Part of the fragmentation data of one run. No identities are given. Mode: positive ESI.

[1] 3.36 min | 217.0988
ProductMz,I(rel)
217.1009,100
144.0785,40
155.9747,30
146.0648,26
192.9980,22
150.9673,21
175.9758,17
191.1138,15
139.9976,14
192.9777,14
98.9751,13
166.0482,13
102.0534,11
112.9408,11
134.9664,10
144.1009,10
141.0383,10
143.0817,10
174.9783,10
200.0165,10
193.0386,10
145.0841,9
177.0052,9
144.9557,8
171.9729,8
146.9271,8
104.0531,7
133.9282,7
134.9262,7
156.1481,7
172.0032,7
175.0974,7
196.0047,7
132.9621,6
157.9730,6
85.0290,5

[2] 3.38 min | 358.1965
ProductMz,I(rel)
358.1980,100
245.1137,71
136.0618,65
298.0987,42
340.1870,23
86.0949,23
339.2056,14
356.1681,14
353.4232,13
116.0725,13
129.0682,12
213.1592,12
129.1013,11
268.1648,11
226.1128,11
132.1023,11
173.0945,9
215.1373,9
132.0847,9
211.1427,9
242.0947,8
283.0344,8
356.2136,8
209.0920,7
311.1857,7
337.1471,7
84.0428,7
144.0719,7
219.1274,7
252.1544,7
118.9438,7
187.0803,7
245.0561,7
348.2188,7
161.0231,6
251.1453,6

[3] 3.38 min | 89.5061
ProductMz,I(rel)
87.0035,100
77.9991,24
82.9925,11
84.9572,10

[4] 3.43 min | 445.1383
ProductMz,I(rel)
445.1400,100
316.0983,90
170.0239,55
213.0675,42
162.0209,35
129.1060,16
442.7284,13
443.2429,11
370.1065,10
110.0682,10
130.0462,10
185.1591,10
239.0226,10
138.0515,9
240.0578,9
116.0152,9
296.1791,8
318.9828,8
319.1255,8
150.0379,8
195.0574,8
144.0075,8
336.9963,7
383.8136,7
404.2350,7
428.1138,7
245.1200,7
256.1388,7
313.1852,7
398.0845,7
443.1525,7
242.0227,7
133.0621,7
171.1230,7
442.2635,7
85.0626,6

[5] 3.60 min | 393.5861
ProductMz,I(rel)
136.0615,100
348.0688,62
341.1210,17
243.0879,16
210.1024,10
86.0949,10
349.0810,9
330.0590,8
391.9468,8
359.1327,8
172.0886,7
215.1431,6
198.0994,6
149.0220,6
159.0785,6
216.0248,6
391.2051,6
232.0823,6
198.0614,6
334.0977,5
120.0761,5
187.1464,5
335.0954,5
174.0799,5
236.1207,5
315.1656,5
367.8771,5
183.0166,4
293.1668,4
390.9410,4
148.0562,4
175.0871,4
250.0986,4
296.2250,4
377.1406,4
119.0333,4

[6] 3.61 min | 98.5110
ProductMz,I(rel)
86.5043,100
89.5060,96

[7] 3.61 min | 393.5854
ProductMz,I(rel)
136.0611,100
348.0689,38
86.0973,10
243.0846,10
198.1016,10
341.1238,10
198.0662,7
245.1073,7
359.1327,7
334.0973,6
210.1076,5
184.0822,5
172.0862,4
232.0827,4
349.0687,4
231.0859,4
209.1062,4
215.1461,4
296.1757,3
199.0687,3
359.2056,3
194.0838,3
183.1431,3
386.7045,3
388.2080,3
214.0794,3
196.0753,3
196.1438,3
317.0683,3
380.9279,3
95.0442,3
129.1004,3
339.7929,3

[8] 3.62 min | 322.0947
ProductMz,I(rel)
322.0939,100
160.0423,68
114.0387,19
120.0822,10
320.1573,9
320.1866,6
162.0351,5
276.0978,4
88.0201,4
94.0674,4
129.1011,4
136.0641,4
277.0972,3
169.0452,3
230.1001,3
263.9896,3
233.1674,3
104.0576,3
263.0905,3
317.1492,3
231.0148,3
235.1172,3
197.1245,3
247.1306,3
160.0111,3
161.0448,3
177.0247,3
206.0558,3
130.0668,3
205.0879,3
263.0644,3
226.1530,2
308.9850,2

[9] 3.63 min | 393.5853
ProductMz,I(rel)
136.0600,100
348.0680,45
120.0807,15
243.0883,12
199.1165,9
216.0266,7
391.1929,6
349.0702,6
197.0977,6
172.0823,5
86.0936,5
341.1443,5
119.0350,5
178.0688,5
183.1176,5
197.1281,5
193.0787,5
198.0710,4
377.7232,4
209.1292,4
391.1623,4
217.1289,4
261.1526,4
142.0903,4
331.1089,4
185.1070,4
377.1478,4
120.0391,4
129.1012,4
214.0961,4
235.1027,4
387.8560,4
387.9188,4
360.1384,4
258.1196,3
350.0898,3

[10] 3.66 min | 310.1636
ProductMz,I(rel)
310.1665,100
251.0878,17
290.0667,14
162.0892,13
121.0623,12
231.0836,11
241.1605,10
141.9936,10
245.1125,10
305.1726,9
208.1014,9
212.0924,9
130.0594,9
246.0308,9
160.1401,8
197.0467,8
282.0314,8
288.1057,8
128.0606,8
146.0187,8
270.1530,8
141.1008,8
95.0497,7
143.1183,7
150.0584,7
205.0947,7
248.0127,7
273.1646,7
87.0952,7
117.0648,7
120.0805,7
162.0309,7
133.0922,7
149.0210,7
179.1158,6
187.0293,6

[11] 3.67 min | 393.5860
ProductMz,I(rel)
136.0603,100
243.0858,18
341.1194,15
348.0631,13
338.9314,13
120.0751,12
110.0703,12
227.0999,11
277.1477,11
196.1101,11
147.1002,10
232.0796,10
186.0925,10
245.1292,10
382.8372,10
128.0763,9
157.0988,9
378.1838,9
129.1024,9
198.0645,9
246.1231,9
315.1598,9
333.1050,9
335.0216,9
352.1115,8
383.1287,8
173.0978,8
386.7180,8
277.1136,8
298.1201,8
390.9654,8
191.0383,8
310.8552,8
391.2400,8
217.1291,7
262.1209,7

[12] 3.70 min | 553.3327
ProductMz,I(rel)
553.3347,100
343.2376,23
169.1307,22
129.1015,11
308.1573,11
169.0990,11
130.0881,10
534.2550,9
551.7892,9
212.1011,7
551.2816,7
318.1690,7
155.1168,7
120.0794,6
209.1324,6
532.0013,6
550.2688,6
379.1178,6
412.9595,5
430.6976,5
532.7585,5
246.1824,5
509.0121,5
473.2335,5
430.6711,5
441.1776,5
507.3038,5
362.1938,5
286.1128,4
551.7488,4
480.9175,4
499.6806,4
539.5903,4
180.1147,4
435.7254,4
106.0463,4

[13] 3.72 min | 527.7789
ProductMz,I(rel)
527.7864,100
526.2728,60
349.6993,58
259.0933,54
349.2054,27
397.1608,26
434.1853,25
410.2039,24
240.1285,23
235.1284,22
86.0955,21
436.4754,20
525.3083,19
489.9614,18
296.1468,17
238.9432,17
448.8317,17
147.0777,16
305.7333,16
424.0766,16
525.7798,16
129.0648,15
209.0900,15
382.1639,15
488.0099,15
525.2772,15
173.1282,15
340.1523,15
441.0393,15
443.6633,15
450.2655,14
393.1777,14
414.4588,14
434.1170,14
471.2357,14
169.0918,14

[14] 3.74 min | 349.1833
ProductMz,I(rel)
349.1829,100
86.0951,8
199.1774,7
201.1206,7
147.0732,6
185.0808,6
130.0498,6
184.0153,6
257.0848,6
314.1426,5
129.1037,5
342.6556,5
347.1905,5
151.1112,5
217.1047,5
156.0526,4
227.1670,4
83.0853,4
102.0536,4
129.0629,4
148.1160,4
207.1125,4
187.1406,4
193.9885,4
245.1264,4
201.1005,4
136.0713,4
258.1145,4
87.0974,4
146.0535,4
159.0754,4
221.0804,4
325.1410,4
125.0720,3
144.0645,3

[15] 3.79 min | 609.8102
ProductMz,I(rel)
609.8103,100
223.1067,64
136.0777,29
251.0995,25
465.2315,21
187.1465,17
365.1983,16
245.1119,14
142.1190,13
183.1499,13
197.1009,12
263.1543,12
442.2427,12
213.1278,11
607.3351,11
490.2740,11
602.9731,11
607.2167,11
238.1182,11
301.1554,11
364.1950,11
302.1375,11
310.1820,11
590.7469,10
148.0570,10
178.0933,9
244.1596,9
283.1271,9
360.1932,9
544.2473,9
591.4871,9
308.0995,8
493.4135,8
521.9060,8
606.9214,8
175.1268,8

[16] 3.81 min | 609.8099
ProductMz,I(rel)
609.8177,100
223.1058,64
245.1095,58
129.1014,38
211.1413,30
607.6505,27
397.2211,25
606.6270,25
377.7247,20
268.1267,19
365.1867,19
136.0665,18
297.0882,17
311.1754,17
224.1088,16
251.1066,16
607.2769,16
515.2132,15
445.7341,14
485.2906,14
607.3056,14
607.6100,14
496.2645,14
607.0043,14
432.2036,14
436.8184,14
473.2133,14
209.0918,13
523.6785,13
230.1209,13
467.5386,13
485.2542,13
495.0228,13
263.1138,12
563.2881,12

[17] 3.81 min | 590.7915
ProductMz,I(rel)
590.7960,100
173.1277,60
373.2111,60
201.1218,58
86.0950,43
136.0748,34
215.1362,29
587.7044,27
588.2717,26
521.3051,25
568.1234,25
245.0759,24
231.1017,22
282.1073,22
583.9258,22
587.7823,22
174.0601,21
232.1297,21
485.2622,21
214.1389,20
575.2706,20
583.4963,20
282.1641,20
424.1227,20
429.2397,20
447.1751,20
572.2780,20
588.2344,20
371.1534,19
465.2603,19
115.0930,18
265.9243,18
467.7226,18
587.2602,18
589.2859,18
344.1400,17

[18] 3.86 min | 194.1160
ProductMz,I(rel)
194.1198,100
135.0435,21
152.9328,18
142.0568,16
137.0977,16
167.0378,16
165.9899,15
131.0035,14
171.9763,14
154.0751,14
129.0526,13
154.9773,10
88.0371,10
131.0497,10
159.0073,10
173.9791,10
80.9451,10
133.0970,9
131.9586,9
142.9554,8
153.0230,7
153.9735,5

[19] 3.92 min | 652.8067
ProductMz,I(rel)
652.8069,100
129.1027,32
84.0812,26
258.1418,24
226.1155,24
244.1264,24
168.1033,22
438.1539,22
213.0903,21
650.0426,19
157.0980,19
324.1259,17
160.1975,16
377.1354,16
606.7900,16
316.1289,15
489.2071,15
448.5355,14
188.1526,14
209.0925,14
262.1165,14
607.8154,14
618.7405,14
227.0971,13
361.1891,13
650.3084,13
326.1781,13
361.1593,13
527.2246,13
118.0641,12
129.0759,12
510.2616,12
595.2825,12
214.0969,12
478.1461,12
617.4815,12

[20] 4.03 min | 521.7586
ProductMz,I(rel)
521.7560,100
129.1022,95
519.2830,54
104.0512,49
201.1184,44
229.1224,39
498.4934,34
507.5119,34
519.7639,32
231.0935,31
512.7562,31
136.0724,30
173.0903,29
519.4386,28
519.9479,27
186.0787,27
481.5304,27
103.0600,26
509.2374,26
287.1353,26
509.5998,26
102.0561,25
130.1034,25
260.1215,25
326.1336,25
347.1301,25
183.1104,25
519.0931,25
460.2132,24
503.7420,24
470.2316,23
110.0689,22
426.2532,22
358.6908,21
515.9153,21
84.0424,20

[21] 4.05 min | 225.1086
ProductMz,I(rel)
225.1098,100
140.0001,18
209.1163,13
98.9746,12
144.0442,8
80.0196,7
190.0556,7
190.0155,7
194.0583,7
172.0763,6
198.0735,6
169.0795,6
148.0355,6
203.0166,6
167.1026,5
158.0156,5
176.0197,5
111.9690,5
151.0025,4
205.0896,4
158.9724,4
184.1021,4
91.0550,4
152.0158,4
182.9856,4
219.0509,4
190.9859,4
211.9619,4
215.9179,4
186.0057,3
200.9813,3
208.0565,2

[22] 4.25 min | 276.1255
ProductMz,I(rel)
276.1253,100
97.0090,17
214.0281,15
212.1082,14
132.0088,13
207.0170,13
241.0942,11
83.0595,9
147.0713,9
185.1206,9
117.0657,9
157.1189,9
97.0631,9
269.8152,9
141.0783,8
86.0957,8
109.1016,8
163.0195,8
215.0799,8
116.0517,8
189.0090,8
261.1713,8
154.1176,7
173.9848,7
191.9747,7
193.1575,7
229.1212,7
121.0624,7
143.0899,7
175.0536,7
239.1553,7
256.1885,6
115.0496,6
152.9456,6
233.1281,5
214.0552,5

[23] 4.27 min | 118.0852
ProductMz,I(rel)
118.0840,100
115.0526,13

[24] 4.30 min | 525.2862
ProductMz,I(rel)
525.2867,100
86.0944,11
226.1562,7
372.2301,4
522.3334,4
377.1949,4
300.1626,4
490.7843,3
523.6642,3
419.7406,3
235.0201,3
522.2911,3
129.1029,3
231.0961,3
476.2822,3
522.2052,3
116.0679,3
516.2774,2
490.2814,2
264.1352,2
130.0529,2
256.9480,2
486.2239,2
521.6703,2
201.1277,2
317.0832,2
470.7476,2
506.1725,2
522.7504,2
84.0421,2
130.0649,2
311.1481,2
440.5156,2
505.3219,2
300.1259,2
325.1180,2

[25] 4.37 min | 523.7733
ProductMz,I(rel)
523.7702,100
129.0991,42
263.1340,18
120.0779,14
136.0736,14
345.1446,13
86.0952,11
110.0708,11
503.2215,11
512.0396,11
255.1045,10
377.7045,10
498.4975,9
522.2382,9
481.2204,8
226.1132,8
141.1074,8
147.0729,8
347.1186,8
375.2228,8
489.5967,8
184.0760,8
287.1299,8
425.3072,8
332.1130,7
490.2761,7
243.1352,7
343.2022,7
502.2666,7
522.0875,7
208.0674,7
370.1805,7
130.0476,7
403.7253,7
492.2606,7
510.9957,7

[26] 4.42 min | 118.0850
ProductMz,I(rel)
118.0838,100
99.0291,9
108.0233,8
115.0530,6

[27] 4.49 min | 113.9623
ProductMz,I(rel)
113.9618,100
90.9482,25
95.0776,4

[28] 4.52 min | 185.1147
ProductMz,I(rel)
185.1113,100
144.0237,28
84.9580,22
162.0211,19
98.0537,16
138.1252,15
143.0807,15
144.0048,15
158.0156,15
75.0257,14
140.0832,14
126.9592,13
139.0157,13
84.9436,13
160.9787,13
159.0114,12
116.9788,11
98.9740,11
142.9659,11
164.0663,11
146.9976,10
149.0713,10
127.9748,10
164.9966,9
165.8573,9
127.0903,9
101.0194,8
162.9951,7
161.0143,6
142.9960,5
163.1134,5

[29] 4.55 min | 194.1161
ProductMz,I(rel)
194.1187,100
120.0806,17
135.0448,15
110.0144,11
172.9835,11
117.0925,11
123.0130,10
185.0235,9
133.1015,8
167.0298,8
136.0429,8
148.9855,7
121.0632,7
128.9860,6
131.0867,6
175.0181,6
183.0196,6
132.9358,5
140.0079,5
171.9913,5
89.0561,5

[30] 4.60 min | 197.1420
ProductMz,I(rel)
155.9725,100
104.9996,36
173.9838,31
197.1406,23
86.9873,12
161.0648,11
140.1420,10
142.9540,10
128.1244,9
83.0835,9
177.0886,9
117.0939,8
121.0668,8
79.0510,7
133.1042,7
143.9503,7
153.1232,7
186.1846,7
135.1219,6
168.1768,6
172.1712,6
84.9954,6
131.9949,6
132.9603,6
156.9743,5

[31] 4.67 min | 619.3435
ProductMz,I(rel)
619.3452,100
617.7835,24
185.0933,23
217.1325,22
417.2479,22
167.0780,22
617.6817,22
398.2441,21
607.7991,21
86.0957,21
472.2322,21
201.1228,18
204.0849,17
609.0380,17
465.4573,15
106.0487,15
243.1003,15
272.1237,15
357.1913,15
212.1034,15
291.0473,15
468.2963,14
498.7751,14
215.0993,13
473.2709,13
129.1014,13
369.1783,13
518.9420,13
616.3190,13
617.3604,13
407.1634,12
439.1962,12
613.0094,12
163.0955,12
246.1429,11
248.1523,11

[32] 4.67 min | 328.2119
ProductMz,I(rel)
328.2154,100
97.1000,14
311.0749,13
124.0213,12
321.1223,11
81.0633,10
244.9877,10
307.6937,10
308.0548,10
125.0924,9
224.1039,9
245.1908,9
209.0439,9
229.0910,9
183.0757,9
207.1212,9
159.1146,8
303.2180,7
220.8638,7
278.0859,7
285.0300,7
232.9888,6
111.0542,6
214.0469,5
265.0285,5
302.1821,5

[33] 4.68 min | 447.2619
ProductMz,I(rel)
447.2588,100
141.1002,21
86.0954,17
84.0809,15
375.3311,13
445.1266,10
300.1902,10
299.1398,9
142.0650,9
217.1430,9
149.0786,9
311.1710,8
130.1048,8
169.0995,8
203.1361,8
430.1022,7
372.7266,7
439.4859,7
445.4361,7
198.1329,7
319.2014,7
341.1754,7
200.0634,7
334.7229,7
425.2716,7
414.3076,6
193.0924,6
243.0403,6
187.9329,6
366.7196,6
227.9057,6
375.8522,6

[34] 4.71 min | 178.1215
ProductMz,I(rel)
178.1195,100
119.0457,19
141.0233,13
97.9710,12
167.0204,12
109.0680,11
138.9565,11
159.0455,11
136.9332,10
159.9981,9
155.9819,7
119.9991,7
160.0575,6

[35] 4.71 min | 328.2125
ProductMz,I(rel)
328.2115,100
132.0069,26
255.1495,21
283.0248,20
109.1002,19
311.1060,19
320.2141,19
98.0941,18
280.1347,18
315.1240,18
326.0316,18
191.0358,17
268.0961,17
248.1903,16
263.0441,16
172.1122,15
125.0931,15
156.9604,15
294.2048,15
85.0252,14
199.1658,14
274.2515,14
211.1848,12
186.9997,12
245.0646,12
255.0887,12
308.0664,12
309.2041,11
228.0619,11
122.0253,10
194.0895,10
265.1171,10
267.0885,10
275.0998,10
326.1945,10
156.0901,10

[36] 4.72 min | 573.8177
ProductMz,I(rel)
573.8160,100
571.3143,27
129.1017,24
571.8195,24
120.0801,17
201.1222,12
572.2877,12
110.0711,12
571.2413,12
464.2674,11
459.1592,11
540.2899,10
481.2505,10
415.7176,9
86.0921,9
568.2999,9
464.7681,9
199.1811,8
84.0772,8
346.2065,7
479.4799,7
506.5254,7
334.6833,7
527.9719,7
454.6547,7
468.3736,7
159.0938,7
320.1736,7
483.2282,7
504.8117,7
538.6339,7
557.3077,7
362.0593,6
402.9972,6
468.2257,6
490.5536,6

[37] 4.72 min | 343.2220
ProductMz,I(rel)
343.2209,100
323.0964,22
163.0787,17
341.1101,14
341.1472,13
130.0655,12
98.9739,10
112.1110,9
251.0702,9
243.0874,9
144.0989,8
223.9659,8
238.1456,8
322.3883,8
227.1167,8
295.0883,8
330.1431,8
243.0363,7
250.9409,7
193.0446,7
285.0829,7
139.1125,7
109.0604,7
235.0429,7
320.9713,7
133.1017,6
298.0758,6
341.0647,6
196.9554,6
259.0546,6
278.9515,6
188.0655,6
313.1405,6
174.0272,5
261.0397,5
182.1136,5

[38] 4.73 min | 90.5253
ProductMz,I(rel)
87.0040,100
77.9977,51
88.0205,14
88.0043,11

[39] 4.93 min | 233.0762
ProductMz,I(rel)
233.0778,100
191.0322,15
158.0880,13
192.9446,12
118.0708,12
149.9769,12
188.9978,12
222.1032,11
165.0037,11
226.0938,10
86.9883,9
129.0492,9
186.0958,9
149.0168,8
160.1982,8
229.9347,8
104.0524,7
144.0817,7
187.9842,7
197.0750,7
142.0832,4

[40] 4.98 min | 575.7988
ProductMz,I(rel)
221.1292,100
129.1026,61
120.0787,59
249.1186,50
244.1278,47
573.3087,28
514.0234,24
513.7750,23
572.5419,21
229.1233,20
141.1007,20
226.1544,20
573.3853,18
226.1158,17
130.0590,17
513.5223,16
531.5080,15
142.0726,14
171.1086,13
185.1639,13
205.0967,13
197.1041,13
217.1333,13
222.1255,13
227.1018,13
525.2992,13
531.2682,13
567.9742,13
128.0654,12
274.1001,12
427.0138,12
176.1135,12
516.1876,12
183.1559,11
193.0515,11
484.9123,11

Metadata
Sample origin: Mus musculus
Instrument: maXis
Run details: health: autism spectrum disorder model
Project: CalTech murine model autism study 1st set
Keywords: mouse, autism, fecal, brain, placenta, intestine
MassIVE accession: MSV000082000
